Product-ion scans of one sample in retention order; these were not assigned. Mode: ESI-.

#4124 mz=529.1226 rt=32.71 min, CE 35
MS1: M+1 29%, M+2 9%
mz         Height
=====================
511.1874   1000
510.2001   218
493.2945   506
487.3493   164
485.2430   455
483.3094   968
452.9968   156
443.2014   234
442.1999   300
439.1943   396
411.1330   141
382.2285   131
367.1358   204
359.1613   255
352.1520   440
349.3130   184
341.2010   167
311.1828   105
281.2382   108
255.0112   244
253.9522   170
237.0113   125

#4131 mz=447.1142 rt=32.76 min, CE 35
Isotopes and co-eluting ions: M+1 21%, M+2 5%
mz         Height
=====================
429.2722   211
403.2404   301
402.1802   43
401.1419   61
315.1881   1000
297.0971   130
271.1561   571
253.1639   39
237.0186   101
225.1107   99
219.0701   142
207.0628   293
193.1127   53
187.1463   40
179.1286   206
176.9713   294
163.0575   422
160.9556   194
158.9808   38
152.9834   78
151.9978   591
151.0379   189

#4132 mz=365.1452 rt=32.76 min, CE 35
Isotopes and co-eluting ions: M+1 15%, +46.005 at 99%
mz         Height
=====================
347.0753   14
346.2430   14
293.1667   70
233.1643   1000
191.1236   15
189.0512   45
161.0410   161
159.0038   24
149.0746   22
143.0402   15
131.1071   21
125.0119   43
113.0321   15

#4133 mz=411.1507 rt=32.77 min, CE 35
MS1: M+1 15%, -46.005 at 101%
mz         Height
=====================
393.0904   230
375.2439   131
367.2464   180
365.1000   1000
363.2406   70
350.9159   71
349.3440   78
331.2806   119
279.2559   807
278.0862   450
277.0319   82
258.9816   46
257.1391   37
240.9223   40
235.2826   88
233.1748   57
231.2687   135
178.8890   53
161.0150   111
157.0671   57
148.8499   40
142.8245   51

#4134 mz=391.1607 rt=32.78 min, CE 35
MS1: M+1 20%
mz         Height
=====================
373.2533   33
371.3565   25
345.1662   1000
331.2930   27
307.1429   376
306.1900   164
289.0348   12
287.1592   21
273.1172   16
259.0891   68
254.9263   27
237.0624   13
235.1325   57
228.9885   20
178.9926   37
160.9764   43
143.1440   12

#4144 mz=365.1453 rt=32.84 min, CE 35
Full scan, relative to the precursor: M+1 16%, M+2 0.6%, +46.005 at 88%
mz         Height
=====================
346.3100   15
293.1353   57
233.0559   1000
191.1329   19
189.1781   25
161.0509   165
158.9287   17
148.9388   21
143.0228   12
131.0009   15
125.0790   35
112.9773   18

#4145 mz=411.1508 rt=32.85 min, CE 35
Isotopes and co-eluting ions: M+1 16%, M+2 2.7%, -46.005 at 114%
mz         Height
=====================
393.3830   41
381.2784   27
375.1582   44
365.1936   1000
304.3091   13
300.2509   15
293.3484   31
292.7231   13
279.1689   160
277.9274   61
277.1513   87
275.3067   19
258.1477   15
241.0083   17
234.9748   20
197.0344   13
191.2094   13
174.9393   17
161.0526   125
149.1505   13
143.0728   14
130.9373   20

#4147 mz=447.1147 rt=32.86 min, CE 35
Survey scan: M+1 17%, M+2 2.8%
mz         Height
=====================
429.1086   200
403.1230   243
402.2599   202
401.4376   53
315.1500   1000
297.1263   163
271.0788   493
253.0343   44
237.1710   89
225.0437   46
219.0623   82
206.9899   297
193.0386   74
178.9808   242
177.0667   275
175.0587   31
162.9781   325
160.9991   222
153.0832   115
152.0405   501
151.0018   218
135.0812   38

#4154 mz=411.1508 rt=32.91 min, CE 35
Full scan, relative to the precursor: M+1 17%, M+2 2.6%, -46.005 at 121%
mz         Height
=====================
393.3218   79
383.2854   11
375.3260   40
367.1601   22
365.2195   1000
351.3879   21
337.2240   18
331.1657   54
319.2935   18
292.9027   29
279.1705   215
277.1448   27
266.2820   20
239.1772   10
235.0323   13
233.1724   12
231.2104   22
206.8565   34
191.1017   12
160.9827   42
159.8875   21

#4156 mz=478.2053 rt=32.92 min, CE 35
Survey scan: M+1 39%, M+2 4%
mz         Height
=====================
419.1881   1000

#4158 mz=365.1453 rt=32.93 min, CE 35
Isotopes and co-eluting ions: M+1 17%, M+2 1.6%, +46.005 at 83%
mz         Height
=====================
348.1976   19
322.2638   18
294.1853   51
250.9796   22
234.1097   1000
233.0112   540
192.1210   29
191.0223   51
190.0413   12
189.1295   11
162.0495   100
160.9638   115
160.0428   19
148.9010   20
143.0800   20
130.9281   12
124.8674   22
115.1401   10
113.8510   11
112.9258   17

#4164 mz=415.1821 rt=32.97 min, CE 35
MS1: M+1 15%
mz         Height
=====================
397.1363   203
371.1518   170
369.4499   305
357.1949   55
353.3939   97
339.2547   71
327.0977   26
299.0440   46
295.0823   69
286.1953   55
270.8599   66
261.1835   35
253.2164   1000
233.1902   91
221.0172   35
214.9353   33
173.1051   82

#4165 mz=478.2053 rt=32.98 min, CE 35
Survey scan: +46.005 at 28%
mz         Height
=====================
419.1934   1000

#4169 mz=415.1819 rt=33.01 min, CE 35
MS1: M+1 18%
mz         Height
=====================
413.3845   38
401.1816   25
397.4729   148
379.4130   47
371.1241   195
369.2559   46
357.2258   47
355.1695   33
351.0548   53
337.3198   83
331.0429   53
329.0472   25
325.1218   92
323.3409   26
301.3759   43
265.2249   35
259.2657   25
253.1888   1000
251.8460   47
248.2617   26
211.0436   25
207.0339   41

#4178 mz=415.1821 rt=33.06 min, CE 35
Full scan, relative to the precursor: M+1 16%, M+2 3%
mz         Height
=====================
400.9338   34
397.2602   219
383.2324   64
369.1142   144
339.0795   31
327.3110   72
298.8854   133
286.2194   34
283.9968   223
282.8899   46
281.3456   76
253.1132   1000
241.1208   31
235.1475   290
234.0002   82
233.0169   82
211.0778   37
192.8213   61
190.0846   56
189.0916   74
188.0526   86

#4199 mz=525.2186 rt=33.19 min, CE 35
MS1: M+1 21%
mz         Height
=====================
507.1983   192
489.3620   54
481.1317   31
479.2491   1000
465.2975   54
445.2798   25
407.3590   26
363.0490   38
349.1996   49
335.1068   47
179.1972   14
174.9755   25
156.9803   11

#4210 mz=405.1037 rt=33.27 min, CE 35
mz         Height
=====================
388.6972   13
387.1306   26
363.2583   162
361.0409   16
359.1588   75
345.1546   1000
333.3264   11
329.1616   15
327.2915   17
325.1701   12
277.1474   13
275.1268   19
267.1940   12
254.9420   16
242.9373   16
241.0988   162
225.0182   16
224.0979   16
221.0557   40
179.0267   17
168.1462   12
160.9678   41

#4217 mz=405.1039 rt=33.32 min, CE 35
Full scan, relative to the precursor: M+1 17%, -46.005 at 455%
mz         Height
=====================
387.3690   24
386.2474   34
371.1086   18
363.1767   166
359.0056   29
345.1390   1000
343.2874   18
315.1830   18
311.3109   24
287.8299   17
285.1811   20
267.0327   18
254.7577   17
243.0320   26
241.1075   124
225.0040   29
223.7567   18
223.0162   28
220.9792   42
163.0550   21
161.0482   27
148.9684   23

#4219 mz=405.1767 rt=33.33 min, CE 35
mz         Height
=====================
387.2383   43
369.0047   11
363.1720   91
358.8825   64
345.0964   1000
315.2052   21
271.1872   11
267.2055   28
241.0631   109
225.2069   28
220.9159   28
212.9993   12
207.1631   10
201.2188   14
172.9336   11
160.9630   61
143.0994   20

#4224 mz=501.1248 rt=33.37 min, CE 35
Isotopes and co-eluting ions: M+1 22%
mz         Height
=====================
483.1700   127
465.0750   11
457.4583   12
456.8427   14
455.2033   44
439.1561   32
337.1912   178
325.0260   107
174.9824   29
163.0569   1000

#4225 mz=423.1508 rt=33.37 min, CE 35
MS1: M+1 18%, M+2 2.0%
mz         Height
=====================
405.1792   1000
387.0810   86
377.2292   62
363.1208   714
361.2635   88
335.3539   114
325.2322   64
305.2010   133
291.2349   127
287.1859   33
232.9730   37
214.9703   70
191.1170   51
179.0465   41
174.9987   336
172.9437   234
160.9370   117
157.0257   114
149.0284   56
142.9119   39
130.9266   101
128.9452   40

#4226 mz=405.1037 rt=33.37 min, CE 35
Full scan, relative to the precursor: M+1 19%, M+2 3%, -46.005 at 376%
mz         Height
=====================
387.2668   81
372.2424   18
363.2951   234
361.2210   74
359.2671   43
345.1475   1000
343.1343   22
333.3817   23
285.1547   23
266.9120   44
243.2706   15
241.0941   200
225.2162   55
224.1753   26
223.0986   29
220.9011   17
167.9111   17
167.1583   18
163.1165   63
160.9542   87
142.8914   25
139.0692   20

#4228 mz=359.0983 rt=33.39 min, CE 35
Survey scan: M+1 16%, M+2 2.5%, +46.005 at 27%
mz         Height
=====================
342.2666   21
316.3130   17
315.6669   11
298.1313   17
273.1514   59
271.8928   11
239.2304   33
198.0332   1000
197.0375   825
183.0976   54
182.0255   15

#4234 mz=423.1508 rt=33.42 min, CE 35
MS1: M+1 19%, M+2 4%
mz         Height
=====================
405.2263   1000
387.0649   80
363.2312   593
361.3344   72
337.1427   33
335.2008   114
325.1689   59
305.1385   161
293.2499   31
291.1889   162
261.1338   27
214.9144   45
193.0091   51
191.0181   53
175.0435   407
173.1509   207
160.9033   78
156.9308   139
145.0207   27
143.0575   61
131.0015   41
125.0384   30

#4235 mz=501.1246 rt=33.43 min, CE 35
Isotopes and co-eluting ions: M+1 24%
mz         Height
=====================
483.1047   152
457.2091   24
454.8340   17
441.1344   13
439.1730   72
355.1197   20
337.1333   222
325.1212   127
174.9727   33
163.0723   1000

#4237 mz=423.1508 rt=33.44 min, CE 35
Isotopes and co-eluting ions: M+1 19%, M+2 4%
mz         Height
=====================
406.1139   173
405.1668   1000
387.1739   90
364.1691   116
363.1090   615
361.1570   81
337.1587   37
335.0519   87
305.1347   72
291.1270   85
235.0685   38
214.9754   81
193.1639   68
191.0146   84
178.9991   39
174.9784   512
173.0742   255
161.0808   35
156.9929   187
143.0918   50
131.0056   86
129.0440   55

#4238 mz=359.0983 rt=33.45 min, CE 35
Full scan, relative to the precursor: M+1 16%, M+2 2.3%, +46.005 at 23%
mz         Height
=====================
345.1826   12
342.1955   21
328.1812   65
327.2594   10
325.9237   10
316.1515   24
288.0568   12
239.9925   13
198.1441   1000
197.0045   875
183.0683   47
182.1586   11
138.0323   10

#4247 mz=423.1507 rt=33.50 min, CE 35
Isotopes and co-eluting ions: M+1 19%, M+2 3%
mz         Height
=====================
405.2195   1000
387.1659   101
363.1719   719
361.1963   64
335.2009   61
307.1004   26
305.2848   109
291.2328   65
243.0925   26
235.0708   27
214.8274   88
193.1583   69
191.1470   64
178.7953   34
175.0509   397
172.9295   279
161.1925   30
157.0920   161
142.9413   57
130.9818   49
128.9942   30
125.0455   21

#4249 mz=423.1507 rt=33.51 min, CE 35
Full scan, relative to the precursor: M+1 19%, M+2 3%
mz         Height
=====================
406.2700   266
405.0959   1000
388.2514   34
387.1270   112
364.2232   136
363.1760   576
361.3167   67
337.2812   41
335.1301   48
305.1913   81
287.1416   27
214.9469   85
193.1348   68
191.0747   74
178.8916   36
176.0878   40
175.0973   453
172.9265   304
157.0107   216
142.9923   30
130.9807   54
128.9945   34

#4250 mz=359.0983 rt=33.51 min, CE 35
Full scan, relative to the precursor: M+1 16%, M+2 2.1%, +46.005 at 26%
mz         Height
=====================
327.1719   194
238.9604   17
197.1155   1000
182.0251   47

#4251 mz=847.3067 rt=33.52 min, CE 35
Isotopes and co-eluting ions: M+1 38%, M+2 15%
mz         Height
=====================
829.0323   33
825.2949   64
803.5468   61
767.2054   16
761.4552   18
755.3410   39
701.6155   15
657.3968   18
655.4779   73
637.5603   19
561.4177   12
557.1083   11
509.4390   12
491.5513   26
471.9678   34
449.2877   11
423.2913   1000
361.2861   16
343.0208   16
337.1707   14

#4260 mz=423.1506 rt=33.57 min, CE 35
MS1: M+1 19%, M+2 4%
mz         Height
=====================
406.1936   197
405.1008   1000
387.2142   70
364.1977   126
363.0943   545
361.1326   100
343.1548   39
337.2130   39
335.1571   68
305.2171   97
287.0341   30
234.9890   31
214.9552   52
193.1017   80
191.0208   53
179.0091   38
174.9798   413
174.0349   31
173.0886   214
157.0110   209
143.0345   34
130.9610   66

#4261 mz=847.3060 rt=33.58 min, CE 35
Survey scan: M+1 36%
mz         Height
=====================
829.2152   16
828.3220   12
810.3151   13
737.3978   51
731.4971   49
711.3553   22
639.3514   12
522.9543   31
522.3391   13
474.3632   29
467.3496   14
423.2004   1000

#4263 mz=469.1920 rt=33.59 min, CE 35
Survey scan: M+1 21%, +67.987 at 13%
mz         Height
=====================
451.2979   822
450.4739   178
433.3188   215
432.4778   49
423.1994   416
409.3374   1000
407.2937   66
394.7344   52
392.3257   58
391.3948   61
389.2082   89
379.9823   70
351.2664   317
337.2805   370
335.3481   54
307.2272   84
305.2989   50
297.1327   206
293.2561   880
175.0156   664
160.9502   219
156.9936   221

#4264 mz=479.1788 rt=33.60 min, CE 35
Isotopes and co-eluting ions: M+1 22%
mz         Height
=====================
461.2984   201
433.3650   93
419.2763   151
363.1750   450
355.1552   65
347.2478   173
337.0754   465
317.1051   39
293.2170   55
276.9889   23
234.9672   376
233.1535   30
220.8696   20
217.2016   19
193.0175   1000
191.1559   40
178.9937   45
175.0305   107
173.1069   95
160.9555   38
156.9791   38
149.0340   82

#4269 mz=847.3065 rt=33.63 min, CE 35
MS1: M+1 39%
mz         Height
=====================
815.3495   31
803.3936   11
802.7924   19
799.3766   11
793.0283   41
758.3751   10
754.1697   35
640.8342   12
623.1484   10
616.9341   13
553.1414   11
521.8288   14
425.2629   11
423.1924   1000

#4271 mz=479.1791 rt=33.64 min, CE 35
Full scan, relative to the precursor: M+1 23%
mz         Height
=====================
461.2472   202
443.1335   49
433.2683   70
421.2998   25
419.1945   150
363.2319   444
355.0614   57
347.1931   305
337.0571   483
293.2779   54
251.0812   36
235.0562   497
233.1551   36
215.0333   25
192.9539   1000
191.1416   36
179.0409   34
175.0440   107
173.0286   29
160.9326   53
156.8579   63
149.0332   51

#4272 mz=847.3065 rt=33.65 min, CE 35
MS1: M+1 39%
mz         Height
=====================
831.4593   67
830.2250   79
807.4689   58
800.0800   185
787.1779   32
786.2678   34
740.2700   36
728.3361   38
699.1831   32
672.2672   65
667.9321   49
609.1121   36
594.7367   39
560.9513   32
555.2512   47
554.4831   53
512.3184   26
424.2657   952
423.2313   1000
405.1721   32
380.3893   65
369.4320   23

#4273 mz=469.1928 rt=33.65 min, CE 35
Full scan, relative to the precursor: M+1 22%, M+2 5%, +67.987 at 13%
mz         Height
=====================
451.0985   1000
433.2397   163
425.0866   89
423.2737   376
409.2296   953
407.2733   49
394.2595   125
389.3327   109
363.1403   109
351.1963   61
337.0733   306
307.2301   100
297.1735   39
296.2184   38
293.1397   915
275.2216   36
247.2622   34
201.0759   49
193.0833   66
175.0018   336
160.9545   230
156.9123   161

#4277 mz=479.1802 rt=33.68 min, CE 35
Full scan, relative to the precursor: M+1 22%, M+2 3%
mz         Height
=====================
461.1739   182
443.2479   28
433.2971   82
421.4753   22
419.2282   127
363.1898   592
355.2076   79
347.1674   344
337.2074   458
293.1825   74
251.0641   52
235.1405   446
233.0480   52
217.1374   25
193.0780   1000
191.1747   48
179.0067   31
175.0537   91
173.1116   45
161.0039   69
156.9846   69
148.9001   101

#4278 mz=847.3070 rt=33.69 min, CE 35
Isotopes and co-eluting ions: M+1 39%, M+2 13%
mz         Height
=====================
830.3190   78
807.4019   23
804.3721   37
776.3133   83
758.3411   14
692.0588   56
688.8794   32
680.3175   85
672.4907   25
656.3475   56
625.5201   21
554.0536   25
521.9122   78
503.2642   39
488.1718   39
424.2712   1000
423.2218   722

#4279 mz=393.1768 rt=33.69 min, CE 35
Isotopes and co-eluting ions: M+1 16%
mz         Height
=====================
378.2383   83
375.3831   136
363.4229   131
357.3781   42
348.1081   982
347.1659   1000
345.2177   885
332.1102   166
331.0439   279
330.1448   117
319.3443   43
317.3806   51
313.3101   207
300.1461   818
297.1521   54
288.9464   54
283.0514   96
282.0676   56
259.0724   54
255.1993   72
231.1325   85
213.0067   136

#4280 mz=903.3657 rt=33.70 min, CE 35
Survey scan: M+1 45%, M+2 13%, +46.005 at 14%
mz         Height
=====================
859.5958   169
857.1419   660
843.1896   240
826.7191   102
820.9101   509
769.0589   255
727.1769   185
726.2797   217
715.2147   173
697.4623   193
653.9025   278
610.3802   252
564.1837   521
493.1172   124
480.1415   316
479.3040   787
478.0308   386
477.2044   1000
448.7934   323
345.9595   159
289.3308   90

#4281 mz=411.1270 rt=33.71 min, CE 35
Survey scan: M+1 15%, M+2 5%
mz         Height
=====================
393.1065   266
392.3171   357
375.3573   312
350.2226   68
340.9933   107
319.1296   44
314.9919   44
292.9500   67
279.0919   1000
276.2564   127
269.2143   39
249.1346   71
243.0627   86
237.7983   90
222.8277   53
160.8121   183
149.1545   49
144.0657   85
142.8542   95

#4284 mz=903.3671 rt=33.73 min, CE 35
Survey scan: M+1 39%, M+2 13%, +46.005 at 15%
mz         Height
=====================
886.4576   109
884.7090   946
849.6763   597
781.3834   185
697.0441   425
560.3975   173
501.1159   286
489.3287   134
479.1698   515
478.2872   249
477.1368   135
424.1109   1000
401.2944   272
348.2483   147

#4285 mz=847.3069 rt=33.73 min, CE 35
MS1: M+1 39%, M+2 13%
mz         Height
=====================
833.3206   59
830.3565   95
818.8015   52
815.3698   22
804.2729   74
762.4180   83
761.4115   30
747.3925   26
740.2757   46
736.0632   24
662.2285   22
651.4929   39
512.0715   33
449.3642   41
436.1418   40
424.3226   731
423.2702   1000
406.1404   61
384.1166   178
345.0240   88
342.0466   29
337.4197   29

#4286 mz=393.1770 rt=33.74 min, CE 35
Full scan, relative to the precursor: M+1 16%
mz         Height
=====================
378.2744   61
375.2915   107
357.2834   51
350.3345   30
348.8681   129
347.7628   717
345.2925   855
333.1060   48
331.7660   52
331.1365   150
329.8717   63
313.1727   376
300.1133   1000
295.2503   28
285.8511   33
283.2685   78
279.0214   154
258.0027   25
213.2310   83
199.9943   31
178.8686   65
118.9858   32

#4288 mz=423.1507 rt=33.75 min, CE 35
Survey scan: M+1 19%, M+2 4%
mz         Height
=====================
407.2273   510
406.1155   1000
388.3047   114
381.1942   63
365.1508   293
364.1411   417
363.4104   214
362.3247   77
306.1657   86
297.2133   84
293.1713   105
215.0301   58
193.0533   56
191.0588   55
177.0137   56
176.0500   224
174.9852   372
174.1657   122
173.0256   224
158.0112   93
157.0442   99
130.9019   94

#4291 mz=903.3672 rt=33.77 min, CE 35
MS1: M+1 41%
mz         Height
=====================
885.1645   169
879.5609   271
859.3867   67
808.3062   529
727.0666   221
715.3335   131
655.4648   143
571.2018   164
481.4579   332
479.1647   1000
478.1940   572
462.1958   158
303.0195   95

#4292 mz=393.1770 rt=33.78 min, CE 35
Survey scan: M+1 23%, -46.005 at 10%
mz         Height
=====================
378.0224   122
376.1947   28
375.0586   82
349.0757   50
348.3199   274
347.2407   1000
345.2196   759
338.1386   26
332.3331   30
331.1516   120
330.2655   142
313.1555   218
299.9611   515
281.7015   28
275.1056   27
264.2205   97
249.0805   51
231.2420   22
223.0577   50
217.2687   19
213.1543   67
179.1198   45

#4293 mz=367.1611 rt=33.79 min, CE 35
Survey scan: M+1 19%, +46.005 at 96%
mz         Height
=====================
293.1881   15
235.1425   1000
233.1711   17
161.0569   125
159.0189   16
143.1129   10
113.0239   24

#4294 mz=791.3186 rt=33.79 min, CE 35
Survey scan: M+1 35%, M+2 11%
mz         Height
=====================
773.4207   96
772.7531   118
761.2723   119
746.9257   386
743.3646   112
729.6520   100
713.5298   97
705.5437   90
699.0441   133
653.2602   109
639.5709   86
637.2235   112
629.3731   79
621.5581   177
615.2798   318
585.5342   81
445.1900   126
439.3640   85
431.2955   97
423.2483   1000
292.9377   85
286.1447   106

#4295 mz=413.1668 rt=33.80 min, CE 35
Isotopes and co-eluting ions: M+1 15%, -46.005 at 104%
mz         Height
=====================
395.0631   85
377.3148   36
371.3576   32
369.1343   123
367.1877   1000
354.2875   52
353.0332   23
344.0614   17
341.2642   61
326.2232   15
323.0100   72
293.2120   60
283.9153   21
275.0046   22
266.8535   43
265.0991   19
251.0806   31
234.1094   16
207.1629   21
144.0579   36
137.0868   42
125.1125   22

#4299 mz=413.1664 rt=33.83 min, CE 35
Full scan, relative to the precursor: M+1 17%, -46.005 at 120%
mz         Height
=====================
397.3136   22
395.1502   64
384.8907   19
383.1729   19
368.9388   41
367.1711   1000
353.0981   25
344.7047   36
333.2769   18
325.2686   40
319.3400   34
298.2495   47
293.1791   27
282.3156   30
265.7880   20
208.8579   19
197.0313   22
188.1069   26
170.9563   25
165.0057   18
136.9981   251
130.8563   20

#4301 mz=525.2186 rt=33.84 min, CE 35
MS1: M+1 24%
mz         Height
=====================
509.1402   89
508.2247   178
507.2943   20
490.3622   14
482.0988   20
480.3249   1000
479.3261   132
466.4277   36
423.2462   14
420.4835   13
411.7605   12
402.4073   18
397.3315   18
372.9994   19
364.2316   21
335.9761   19
335.0815   28
240.0741   14
235.2189   12
174.9595   14
173.0538   21

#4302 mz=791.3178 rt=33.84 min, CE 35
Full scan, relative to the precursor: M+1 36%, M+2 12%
mz         Height
=====================
774.1664   75
773.4029   314
745.5674   98
731.4150   103
703.3554   130
670.2739   77
667.3070   82
639.2745   90
628.8029   78
609.5538   113
605.2958   400
542.9963   214
507.4784   73
502.7632   133
497.0992   69
479.3203   115
426.8619   122
424.6827   73
423.2914   1000
405.3206   91
379.0622   86
280.1193   86

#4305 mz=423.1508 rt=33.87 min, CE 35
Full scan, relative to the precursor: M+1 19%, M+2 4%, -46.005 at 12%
mz         Height
=====================
405.1784   1000
387.2185   105
377.0560   35
363.2098   635
361.2154   92
349.3643   23
337.1047   36
335.1277   64
305.1801   150
261.2435   25
235.2634   27
215.0042   124
193.0562   68
190.9483   56
179.0709   78
175.0271   340
173.1612   264
157.0281   245
143.0744   74
132.9616   43
130.9064   57
129.1026   36

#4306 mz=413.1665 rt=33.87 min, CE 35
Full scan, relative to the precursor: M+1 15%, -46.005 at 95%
mz         Height
=====================
396.3498   12
395.3551   68
369.1295   93
367.3172   1000
353.2437   39
340.8680   30
326.1270   21
323.1638   58
312.7747   12
300.2929   24
297.1337   16
293.1931   37
291.0477   19
276.1691   22
263.9919   25
251.1801   56
215.1934   30
189.9930   12
163.9058   14
145.0773   55
124.9913   23
119.0676   16

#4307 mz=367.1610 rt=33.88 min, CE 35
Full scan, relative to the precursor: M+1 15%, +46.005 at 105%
mz         Height
=====================
235.0800   1000
233.0958   22
160.9987   114
158.9944   13
112.9732   12

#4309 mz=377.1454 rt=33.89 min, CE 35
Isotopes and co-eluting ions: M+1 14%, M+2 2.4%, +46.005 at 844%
mz         Height
=====================
359.2027   71
317.2511   22
215.0562   1000
197.0808   68
178.9707   32
171.0463   48
153.0266   81
140.9915   159
122.9612   48

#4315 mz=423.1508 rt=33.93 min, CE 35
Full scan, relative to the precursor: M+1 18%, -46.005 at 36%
mz         Height
=====================
405.1843   1000
387.2422   98
377.1773   172
376.0213   54
363.2152   703
361.0750   110
335.2224   103
305.0443   166
291.0568   53
261.2121   47
241.0739   60
217.0731   39
215.0386   49
193.0786   49
191.1025   139
178.9257   62
175.0447   341
173.0754   231
160.9154   58
156.9442   171
143.1131   62
131.0523   75

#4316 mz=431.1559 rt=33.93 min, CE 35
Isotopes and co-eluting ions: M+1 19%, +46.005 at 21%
mz         Height
=====================
413.2197   44
412.4865   14
396.3380   19
387.1895   32
385.0121   33
370.0969   15
310.8716   31
299.0829   1000
293.0861   35
269.0926   66
250.9853   73
232.9745   29
226.8513   23
220.9000   94
191.0437   323
178.9371   89
173.0147   23
148.8702   761
143.0741   121
137.1565   25
130.9859   273
124.9453   46

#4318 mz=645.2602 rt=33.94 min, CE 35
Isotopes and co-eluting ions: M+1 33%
mz         Height
=====================
627.3159   1000
609.3163   37
601.2413   16
585.2410   89
583.3271   31
565.2438   48
539.1843   33
509.2162   19
483.5070   17
469.2698   858
451.2986   101
307.2057   112

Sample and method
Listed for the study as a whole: Petroselinum crispum, blank sample
Acquired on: LTQ-FT (Thermo Fisher Scientific)
Sample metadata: tissue: shoot; organism: Petroselinum crispum; cultivar: Paramount; treatment: greenhouse grown
Study: LC-MS analysis of parsley
Accession: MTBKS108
